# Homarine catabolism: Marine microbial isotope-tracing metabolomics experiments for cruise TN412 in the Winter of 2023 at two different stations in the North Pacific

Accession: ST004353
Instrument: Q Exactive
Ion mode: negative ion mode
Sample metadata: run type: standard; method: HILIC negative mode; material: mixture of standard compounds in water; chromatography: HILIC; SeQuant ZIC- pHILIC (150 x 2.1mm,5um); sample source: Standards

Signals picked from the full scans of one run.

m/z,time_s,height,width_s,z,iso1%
117.045,677,3.8e4,6,-,-
185.046,677,3.6e4,14,-,-
178.061,678,5.5e4,11,-,-
196.062,678,4.2e4,17,-,-
151.050,678,3.9e4,9,-,-
115.003,679,1.9e5,15,-,-
124.039,679,3.8e4,20,-,-
212.236,680,5.4e4,17,-,-
243.100,680,3.8e4,6,-,-
258.047,681,7.2e4,13,-,-
71.013,682,8.4e4,24,-,-
173.957,682,5.8e4,53,-,-
310.102,683,6.9e4,15,-,-
183.067,683,6.6e4,27,-,-
240.049,683,6.3e4,15,-,-
218.067,684,2.5e5,14,-,-
143.555,684,1.3e5,15,-,-
120.019,685,9.5e4,4,-,-
202.073,685,8.7e4,15,-,-
61.027,685,7.6e4,23,-,-
211.912,685,6.0e4,9,-,-
203.056,685,5.3e4,13,-,-
72.008,685,4.7e4,9,-,-
80.964,686,4.4e5,21,-,-
61.017,686,4.0e5,6,-,-
88.039,686,1.7e5,8,-,-
115.039,686,1.0e5,11,-,-
310.090,686,7.9e4,14,-,-
100.003,687,3.6e4,30,-,-
119.053,687,4.2e4,9,-,-
154.946,688,2.3e5,105,-,-
112.039,689,4.4e4,14,-,-
87.019,689,4.0e4,12,-,-
184.062,690,7.1e4,8,-,-
162.078,690,5.7e4,12,-,-
94.003,690,4.5e4,5,-,-
130.061,691,1.3e5,6,-,-
61.036,691,1.0e5,11,-,-
61.027,691,7.7e4,13,-,-
110.024,691,3.6e4,7,-,-
